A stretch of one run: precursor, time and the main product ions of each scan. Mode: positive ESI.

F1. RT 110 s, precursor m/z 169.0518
> 104.000[2]
> 123.121[8]
> 141.061[10]
> 151.085[8]
> 169.051[100]

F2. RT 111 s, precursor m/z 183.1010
> 93.062[6]
> 125.010[4]
> 125.063[8]
> 126.061[5]
> 127.043[5]
> 133.031[4]
> 140.080[4]
> 141.958[4]
> 149.071[5]
> 156.141[4]
> 159.975[8]
> 160.953[4]
> 160.978[4]
> 165.075[6]
> 165.095[19]
> 166.062[9]
> 177.980[4]
> 183.099[100]

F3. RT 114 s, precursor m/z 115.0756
> 97.065[12]
> 115.074[100]

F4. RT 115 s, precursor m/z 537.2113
> 223.059[4]
> 223.098[6]
> 225.108[15]
> 257.076[2]
> 337.102[100]
> 338.013[4]
> 338.045[4]
> 338.108[20]
> 339.126[2]
> 355.036[2]
> 359.137[2]
> 361.143[2]
> 365.101[2]
> 365.133[9]
> 366.145[2]
> 433.138[2]
> 451.129[2]
> 482.326[2]

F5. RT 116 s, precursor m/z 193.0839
> 81.069[5]
> 87.862[2]
> 168.823[5]
> 193.081[100]

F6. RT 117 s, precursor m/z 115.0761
> 97.039[7]
> 97.068[14]
> 100.083[5]
> 115.077[100]

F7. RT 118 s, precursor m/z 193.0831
> 123.047[18]
> 154.992[10]
> 193.086[100]

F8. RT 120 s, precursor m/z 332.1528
> 105.034[8]
> 137.052[5]
> 149.060[100]
> 150.063[20]
> 151.030[4]
> 160.985[6]
> 171.106[7]
> 200.106[5]
> 213.100[4]
> 227.091[5]
> 257.072[7]
> 259.036[5]
> 260.018[3]
> 265.046[5]
> 285.061[5]
> 311.067[5]
> 313.191[7]
> 315.117[16]

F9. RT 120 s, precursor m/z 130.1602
> 96.074[100]

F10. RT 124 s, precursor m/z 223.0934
> 153.943[2]
> 181.046[5]
> 181.080[3]
> 187.079[3]
> 189.047[6]
> 198.941[3]
> 201.080[6]
> 203.001[2]
> 207.137[1]
> 223.097[100]

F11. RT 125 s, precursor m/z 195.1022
> 99.080[8]
> 135.105[13]
> 137.087[18]
> 167.135[15]
> 195.101[100]

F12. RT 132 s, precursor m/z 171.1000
> 95.051[100]
> 128.104[61]
> 155.073[65]

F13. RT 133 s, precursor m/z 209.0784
> 95.072[3]
> 149.015[4]
> 149.062[15]
> 150.064[4]
> 151.083[5]
> 153.086[3]
> 160.983[4]
> 167.064[3]
> 173.059[7]
> 178.060[5]
> 190.132[3]
> 194.026[4]
> 198.072[2]
> 199.060[2]
> 209.078[100]

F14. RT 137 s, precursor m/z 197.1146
> 105.032[9]
> 133.104[12]
> 135.088[20]
> 140.049[22]
> 169.006[13]
> 171.153[10]
> 181.085[15]
> 181.127[8]
> 181.146[9]
> 197.116[100]

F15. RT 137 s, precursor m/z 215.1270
> 95.090[10]
> 130.059[6]
> 143.037[7]
> 151.062[2]
> 155.116[13]
> 185.123[10]
> 196.163[6]
> 197.121[7]
> 199.094[20]
> 199.129[9]
> 201.066[5]
> 204.161[3]
> 204.984[7]
> 207.056[5]
> 215.126[100]

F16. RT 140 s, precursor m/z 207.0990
> 95.086[9]
> 125.063[6]
> 133.099[5]
> 167.067[8]
> 171.100[11]
> 183.045[8]
> 189.128[3]
> 198.051[6]
> 207.099[100]

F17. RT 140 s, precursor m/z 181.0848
> 121.050[60]
> 125.011[46]
> 130.999[71]
> 131.976[46]
> 135.087[72]
> 137.057[66]
> 139.115[47]
> 140.030[41]
> 153.098[57]
> 159.970[100]
> 163.062[55]

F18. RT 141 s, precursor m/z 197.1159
> 99.077[10]
> 105.020[15]
> 105.032[12]
> 113.064[12]
> 125.065[13]
> 129.051[20]
> 139.073[16]
> 140.083[16]
> 159.914[5]
> 161.137[11]
> 174.961[8]
> 177.081[19]
> 178.123[11]
> 179.071[21]
> 197.119[100]

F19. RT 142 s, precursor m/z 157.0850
> 99.083[21]
> 123.087[17]
> 138.060[18]
> 139.112[14]
> 157.084[100]

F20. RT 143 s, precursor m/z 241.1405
> 106.035[6]
> 107.076[7]
> 123.077[7]
> 131.083[4]
> 139.111[8]
> 141.116[9]
> 163.117[4]
> 181.092[5]
> 186.135[6]
> 193.123[6]
> 207.063[5]
> 207.127[5]
> 209.067[7]
> 223.105[6]
> 225.083[7]
> 225.155[4]
> 227.028[7]
> 241.139[100]

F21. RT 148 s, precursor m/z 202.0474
> 83.069[20]
> 91.931[5]
> 147.109[17]
> 159.065[19]
> 165.113[13]
> 167.100[21]
> 172.047[21]
> 177.812[6]
> 179.951[11]
> 183.091[34]
> 183.127[17]
> 188.994[20]
> 202.049[100]

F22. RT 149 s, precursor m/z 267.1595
> 116.071[30]
> 136.059[33]
> 163.070[23]
> 174.048[26]
> 178.064[27]
> 184.055[24]
> 191.021[24]
> 196.986[25]
> 202.077[21]
> 204.086[22]
> 205.083[30]
> 205.109[24]
> 225.111[28]
> 231.123[33]
> 249.113[100]
> 250.069[32]
> 251.207[25]
> 265.117[34]

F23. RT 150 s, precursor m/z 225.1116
> 97.063[7]
> 107.091[14]
> 109.067[9]
> 123.002[7]
> 131.066[7]
> 137.053[7]
> 143.099[11]
> 149.087[10]
> 161.137[18]
> 165.081[11]
> 167.109[7]
> 189.132[10]
> 196.044[6]
> 205.050[6]
> 207.141[29]
> 208.140[12]
> 209.165[8]
> 225.110[100]

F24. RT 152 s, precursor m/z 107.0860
> 89.041[13]
> 107.088[100]

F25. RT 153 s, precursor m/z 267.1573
> 112.071[5]
> 117.079[5]
> 169.096[8]
> 177.055[4]
> 187.087[4]
> 201.074[3]
> 207.099[3]
> 208.103[4]
> 209.105[5]
> 217.039[4]
> 226.044[5]
> 231.103[9]
> 241.088[5]
> 243.065[5]
> 248.088[6]
> 249.126[4]
> 251.095[4]
> 267.155[100]

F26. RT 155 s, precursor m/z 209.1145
> 93.074[6]
> 99.042[4]
> 105.033[13]
> 109.102[8]
> 149.040[5]
> 149.064[16]
> 163.018[4]
> 166.017[4]
> 167.074[5]
> 173.077[5]
> 177.059[5]
> 179.061[4]
> 179.077[4]
> 192.107[6]
> 193.062[4]
> 193.108[3]
> 195.054[5]
> 209.117[100]

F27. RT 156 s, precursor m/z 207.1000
> 105.033[74]
> 111.040[47]
> 125.972[49]
> 127.074[85]
> 149.092[73]
> 151.111[23]
> 160.984[68]
> 165.108[67]
> 168.041[100]
> 178.083[55]
> 192.112[44]
> 195.067[62]
> 197.005[64]
> 198.020[64]

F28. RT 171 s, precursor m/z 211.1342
> 105.034[72]
> 113.061[13]
> 115.014[19]
> 123.039[14]
> 125.049[15]
> 135.086[15]
> 137.064[13]
> 149.029[21]
> 149.059[100]
> 149.135[4]
> 150.071[14]
> 177.033[16]
> 192.148[18]
> 193.075[14]
> 193.113[40]
> 211.136[76]

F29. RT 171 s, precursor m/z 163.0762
> 105.038[20]
> 118.054[6]
> 131.053[17]
> 136.079[7]
> 163.079[100]

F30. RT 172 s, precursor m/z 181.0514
> 107.049[9]
> 123.041[7]
> 125.059[6]
> 137.080[4]
> 142.033[9]
> 151.957[4]
> 159.961[7]
> 160.805[2]
> 163.116[9]
> 164.149[8]
> 171.065[7]
> 172.060[8]
> 181.051[100]

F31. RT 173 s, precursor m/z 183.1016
> 80.970[3]
> 88.930[10]
> 105.069[10]
> 109.069[9]
> 116.999[6]
> 119.068[7]
> 143.102[10]
> 156.121[10]
> 159.971[6]
> 160.972[13]
> 164.114[12]
> 165.047[9]
> 165.081[11]
> 165.133[8]
> 167.109[11]
> 179.129[2]
> 183.102[100]

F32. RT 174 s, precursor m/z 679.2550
> 181.041[13]
> 247.113[4]
> 249.112[5]
> 295.056[4]
> 325.088[4]
> 336.081[4]
> 337.038[8]
> 337.057[7]
> 337.106[64]
> 338.042[6]
> 338.103[7]
> 343.083[5]
> 365.132[100]
> 366.139[29]
> 367.097[4]
> 367.145[5]
> 434.170[7]
> 435.130[4]

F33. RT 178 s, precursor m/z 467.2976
> 105.035[3]
> 223.130[34]
> 224.135[4]
> 225.124[2]
> 229.055[4]
> 237.034[3]
> 241.112[3]
> 245.057[3]
> 264.083[3]
> 265.140[6]
> 267.071[3]
> 267.157[100]
> 268.159[21]
> 269.140[3]
> 269.174[6]
> 301.104[5]
> 319.103[8]
> 385.152[4]

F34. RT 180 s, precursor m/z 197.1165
> 105.034[8]
> 123.074[13]
> 125.083[14]
> 125.099[8]
> 137.034[9]
> 137.059[9]
> 139.053[13]
> 152.103[8]
> 178.993[7]
> 179.085[5]
> 197.114[100]

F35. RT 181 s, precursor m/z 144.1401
> 106.032[12]
> 109.097[12]
> 122.017[10]
> 124.982[15]
> 125.071[26]
> 125.088[27]
> 125.126[13]
> 127.087[12]
> 127.117[29]
> 139.024[12]
> 144.137[100]

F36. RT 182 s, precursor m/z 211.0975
> 95.090[9]
> 105.034[25]
> 108.075[13]
> 109.065[7]
> 117.064[10]
> 121.040[10]
> 140.074[7]
> 149.061[100]
> 150.061[14]
> 160.979[9]
> 165.124[10]
> 169.080[11]
> 173.029[9]
> 182.088[6]
> 188.023[6]
> 200.993[7]
> 207.124[6]
> 211.100[72]

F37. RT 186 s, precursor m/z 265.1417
> 111.095[1]
> 127.075[1]
> 173.053[1]
> 173.083[1]
> 175.118[1]
> 181.080[1]
> 189.119[1]
> 205.083[1]
> 209.125[2]
> 215.020[1]
> 223.140[1]
> 229.133[1]
> 234.085[1]
> 245.105[1]
> 249.081[1]
> 249.134[1]
> 263.129[1]
> 265.142[100]

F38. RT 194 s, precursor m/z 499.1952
> 149.083[19]
> 152.042[18]
> 152.983[20]
> 181.043[16]
> 233.076[36]
> 258.097[16]
> 269.177[18]
> 285.071[16]
> 287.089[23]
> 287.119[16]
> 291.089[16]
> 295.136[16]
> 302.146[18]
> 305.022[21]
> 305.133[71]
> 306.035[22]
> 451.206[19]
> 499.189[100]

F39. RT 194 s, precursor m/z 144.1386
> 97.102[12]
> 102.094[8]
> 105.033[18]
> 118.998[5]
> 121.991[5]
> 125.137[5]
> 137.010[16]
> 144.140[100]

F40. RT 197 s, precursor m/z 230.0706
> 105.014[33]
> 105.034[70]
> 106.039[15]
> 120.025[12]
> 149.061[26]
> 150.064[22]
> 160.992[43]
> 163.028[24]
> 179.001[38]
> 181.041[12]
> 193.161[11]
> 197.013[53]
> 203.792[11]
> 204.035[11]
> 212.103[31]
> 215.022[100]
> 225.072[14]
> 230.071[83]

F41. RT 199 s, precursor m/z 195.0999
> 95.086[7]
> 105.021[8]
> 117.067[4]
> 139.020[9]
> 159.084[4]
> 177.109[9]
> 179.108[4]
> 195.099[100]

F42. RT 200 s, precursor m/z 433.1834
> 114.063[2]
> 192.050[2]
> 205.074[2]
> 209.128[2]
> 223.066[2]
> 223.133[15]
> 225.121[2]
> 225.155[4]
> 227.114[2]
> 231.108[2]
> 233.080[100]
> 233.121[2]
> 234.079[11]
> 235.067[2]
> 251.161[2]
> 261.145[2]
> 371.202[2]
> 381.253[2]

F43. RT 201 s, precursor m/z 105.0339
> 105.008[10]
> 105.033[100]
> 105.074[17]

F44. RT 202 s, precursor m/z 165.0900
> 92.052[7]
> 105.010[7]
> 105.035[28]
> 106.040[6]
> 119.088[16]
> 123.082[10]
> 124.092[10]
> 147.095[12]
> 163.037[7]
> 165.088[100]

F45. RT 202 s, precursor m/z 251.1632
> 108.985[9]
> 113.056[5]
> 117.098[5]
> 135.121[6]
> 137.094[7]
> 153.087[4]
> 173.079[8]
> 193.115[5]
> 203.020[6]
> 209.065[8]
> 209.146[7]
> 215.132[5]
> 230.049[19]
> 232.160[5]
> 233.134[6]
> 235.126[12]
> 249.102[4]
> 251.163[100]

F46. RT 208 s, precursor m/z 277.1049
> 85.065[8]
> 111.044[13]
> 139.116[14]
> 149.059[9]
> 155.105[8]
> 156.992[10]
> 161.039[11]
> 171.035[8]
> 173.095[8]
> 195.096[8]
> 201.029[9]
> 209.070[9]
> 217.077[9]
> 219.955[9]
> 224.897[14]
> 235.090[9]
> 237.008[13]
> 277.104[100]

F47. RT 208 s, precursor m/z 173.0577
> 113.099[24]
> 125.103[22]
> 127.105[17]
> 131.091[30]
> 143.074[41]
> 150.003[26]
> 150.923[11]
> 156.043[22]
> 156.089[20]
> 173.059[100]

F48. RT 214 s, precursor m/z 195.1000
> 103.053[66]
> 135.120[85]
> 136.111[56]
> 137.100[73]
> 173.048[54]
> 177.123[100]
> 178.128[35]
> 179.143[51]

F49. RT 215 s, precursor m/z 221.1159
> 87.049[3]
> 121.091[7]
> 133.081[11]
> 161.047[13]
> 165.131[3]
> 176.101[7]
> 179.096[7]
> 180.136[10]
> 181.079[12]
> 185.162[6]
> 193.131[12]
> 202.087[11]
> 205.125[10]
> 211.031[8]
> 215.025[14]
> 216.011[9]
> 221.114[100]

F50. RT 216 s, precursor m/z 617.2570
> 116.036[4]
> 169.096[4]
> 176.116[4]
> 194.121[5]
> 291.133[5]
> 303.098[5]
> 303.122[5]
> 335.127[4]
> 337.110[24]
> 338.115[7]
> 366.157[6]
> 367.158[4]
> 395.125[4]
> 405.150[5]
> 407.062[4]
> 409.044[5]
> 502.098[4]
> 617.252[100]

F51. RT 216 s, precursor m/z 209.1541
> 105.035[31]
> 105.066[10]
> 109.107[9]
> 119.063[10]
> 119.082[9]
> 121.089[9]
> 125.095[11]
> 127.106[9]
> 133.089[13]
> 149.060[100]
> 149.092[12]
> 151.083[14]
> 151.120[16]
> 152.111[10]
> 173.137[20]
> 174.133[10]
> 191.140[11]
> 193.160[11]

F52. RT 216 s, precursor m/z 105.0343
> 105.035[100]
> 105.062[15]
> 105.070[17]

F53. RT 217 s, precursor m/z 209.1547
> 85.052[10]
> 98.979[8]
> 101.060[9]
> 105.033[30]
> 106.043[11]
> 133.076[9]
> 141.073[7]
> 144.005[10]
> 149.061[100]
> 153.082[10]
> 163.151[10]
> 166.067[6]
> 173.133[10]
> 191.106[12]
> 191.140[28]
> 202.985[8]
> 209.154[32]

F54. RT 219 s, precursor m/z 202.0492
> 99.063[12]
> 104.071[15]
> 125.094[18]
> 141.090[18]
> 142.166[18]
> 149.124[13]
> 155.133[17]
> 165.006[16]
> 183.037[10]
> 183.109[29]
> 185.054[10]
> 202.049[100]

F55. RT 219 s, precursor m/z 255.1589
> 101.061[16]
> 105.025[16]
> 129.092[13]
> 135.104[9]
> 141.051[11]
> 145.103[25]
> 153.128[9]
> 156.154[14]
> 160.989[15]
> 213.152[11]
> 219.145[8]
> 219.211[10]
> 231.052[21]
> 237.152[16]
> 237.222[10]
> 238.183[11]
> 239.155[11]
> 255.160[100]

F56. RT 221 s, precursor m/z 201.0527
> 94.074[27]
> 107.078[19]
> 113.099[25]
> 131.942[26]
> 137.138[23]
> 148.122[8]
> 155.039[13]
> 159.833[7]
> 171.096[18]
> 182.120[29]
> 183.128[20]
> 188.119[13]
> 196.103[22]
> 201.051[100]

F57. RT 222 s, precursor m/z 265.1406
> 99.048[9]
> 126.094[10]
> 135.043[11]
> 147.008[17]
> 158.149[11]
> 165.075[9]
> 166.168[14]
> 189.152[10]
> 191.054[12]
> 192.075[16]
> 205.123[10]
> 207.102[17]
> 219.137[12]
> 231.180[12]
> 246.141[14]
> 247.138[21]
> 261.075[14]
> 265.138[100]

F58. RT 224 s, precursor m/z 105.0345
> 96.557[17]
> 105.036[100]

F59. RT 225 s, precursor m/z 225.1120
> 85.031[32]
> 106.044[37]
> 111.074[34]
> 112.994[42]
> 123.079[71]
> 127.115[49]
> 135.053[41]
> 149.106[50]
> 163.079[100]
> 163.108[48]
> 165.112[32]
> 167.108[33]
> 189.104[43]
> 205.119[55]
> 206.142[34]
> 207.135[53]
> 209.117[40]
> 213.095[45]

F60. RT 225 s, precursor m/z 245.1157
> 84.084[17]
> 100.053[11]
> 124.089[7]
> 139.116[22]
> 156.118[13]
> 161.092[11]
> 174.127[12]
> 180.153[8]
> 181.037[18]
> 192.151[19]
> 197.122[12]
> 203.011[13]
> 203.032[23]
> 210.128[12]
> 217.072[10]
> 223.092[12]
> 229.071[14]
> 245.115[100]

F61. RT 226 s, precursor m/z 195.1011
> 93.054[54]
> 109.090[69]
> 117.069[78]
> 131.089[52]
> 163.039[100]
> 176.057[63]
> 177.098[61]
> 179.134[60]
> 186.997[55]

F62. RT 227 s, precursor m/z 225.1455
> 99.052[17]
> 107.085[15]
> 109.105[30]
> 121.061[24]
> 123.084[12]
> 127.088[20]
> 127.116[19]
> 147.085[15]
> 155.101[15]
> 161.092[14]
> 165.113[14]
> 189.129[13]
> 191.143[17]
> 197.159[13]
> 207.135[23]
> 209.147[31]
> 223.102[15]
> 225.148[100]

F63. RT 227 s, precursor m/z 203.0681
> 97.990[7]
> 127.064[17]
> 153.084[15]
> 178.999[9]
> 187.103[14]
> 191.057[13]
> 203.064[100]

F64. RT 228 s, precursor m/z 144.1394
> 88.062[4]
> 88.074[6]
> 97.104[4]
> 102.053[2]
> 102.093[2]
> 108.085[2]
> 125.059[3]
> 125.092[3]
> 126.105[4]
> 144.139[100]

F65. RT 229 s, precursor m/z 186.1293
> 94.072[40]
> 99.047[48]
> 117.015[51]
> 121.066[37]
> 127.094[48]
> 163.094[61]
> 163.113[96]
> 167.115[10]
> 167.138[100]
> 169.098[32]
> 181.127[31]

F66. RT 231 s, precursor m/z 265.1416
> 105.037[17]
> 109.067[12]
> 123.025[10]
> 124.899[10]
> 129.089[11]
> 137.139[10]
> 201.087[10]
> 204.105[12]
> 215.008[12]
> 225.110[13]
> 232.174[12]
> 242.047[19]
> 246.055[11]
> 247.171[15]
> 249.148[17]
> 261.049[16]
> 262.129[11]
> 265.140[100]

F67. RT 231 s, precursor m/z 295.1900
> 95.057[24]
> 109.112[32]
> 123.081[30]
> 137.025[24]
> 155.112[22]
> 165.075[23]
> 200.996[21]
> 209.120[100]
> 226.084[26]
> 241.148[26]
> 249.123[21]
> 260.196[28]
> 275.207[29]
> 276.170[24]
> 277.142[22]
> 277.211[31]
> 293.141[43]
> 293.176[71]

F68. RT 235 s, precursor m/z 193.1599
> 94.048[6]
> 119.078[13]
> 133.067[9]
> 133.109[30]
> 135.113[30]
> 136.110[17]
> 175.074[9]
> 175.105[26]
> 175.150[100]
> 176.150[9]
> 193.156[88]

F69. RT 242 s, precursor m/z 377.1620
> 105.035[45]
> 139.110[9]
> 149.060[11]
> 150.067[12]
> 160.961[8]
> 160.992[16]
> 163.070[14]
> 178.995[22]
> 193.004[9]
> 209.065[11]
> 243.074[9]
> 258.102[100]
> 259.100[9]
> 295.090[22]
> 313.095[26]
> 317.093[8]
> 375.165[11]
> 377.160[17]

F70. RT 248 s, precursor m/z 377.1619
> 105.038[54]
> 140.057[49]
> 149.055[45]
> 175.099[50]
> 177.117[47]
> 191.146[53]
> 197.128[53]
> 205.132[47]
> 209.112[53]
> 210.943[49]
> 245.065[62]
> 263.107[56]
> 267.141[57]
> 290.138[78]
> 313.102[60]
> 359.186[50]
> 369.172[48]
> 375.190[100]

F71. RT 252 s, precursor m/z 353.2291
> 133.101[7]
> 149.090[6]
> 172.168[9]
> 175.070[6]
> 181.143[7]
> 189.118[7]
> 191.116[8]
> 193.088[7]
> 203.036[10]
> 222.055[9]
> 243.106[7]
> 297.754[6]
> 307.087[7]
> 316.248[12]
> 325.144[6]
> 351.128[10]
> 351.210[45]
> 353.230[100]

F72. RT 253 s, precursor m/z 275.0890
> 83.953[3]
> 105.031[13]
> 109.096[2]
> 164.064[7]
> 208.079[7]
> 215.022[9]
> 232.185[7]
> 267.145[7]
> 273.148[10]
> 275.092[100]

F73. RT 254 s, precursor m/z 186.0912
> 91.032[7]
> 105.036[7]
> 109.100[19]
> 110.106[7]
> 111.042[8]
> 133.099[5]
> 153.102[6]
> 158.105[5]
> 159.069[5]
> 163.027[6]
> 167.070[9]
> 169.123[9]
> 173.111[17]
> 181.004[6]
> 186.091[100]

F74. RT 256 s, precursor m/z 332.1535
> 105.023[1]
> 105.036[2]
> 109.100[1]
> 149.060[13]
> 150.067[2]
> 177.032[1]
> 177.090[100]
> 178.094[10]
> 182.119[1]
> 195.058[2]
> 195.098[13]
> 196.102[1]
> 218.115[2]

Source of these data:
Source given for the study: environmental samples
MS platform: maXis
Study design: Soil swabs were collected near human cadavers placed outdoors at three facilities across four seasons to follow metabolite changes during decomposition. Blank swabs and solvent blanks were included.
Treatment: cadaver decomposition
Method: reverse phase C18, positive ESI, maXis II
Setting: temperate forest facility
Material: soil swab near human cadaver
Data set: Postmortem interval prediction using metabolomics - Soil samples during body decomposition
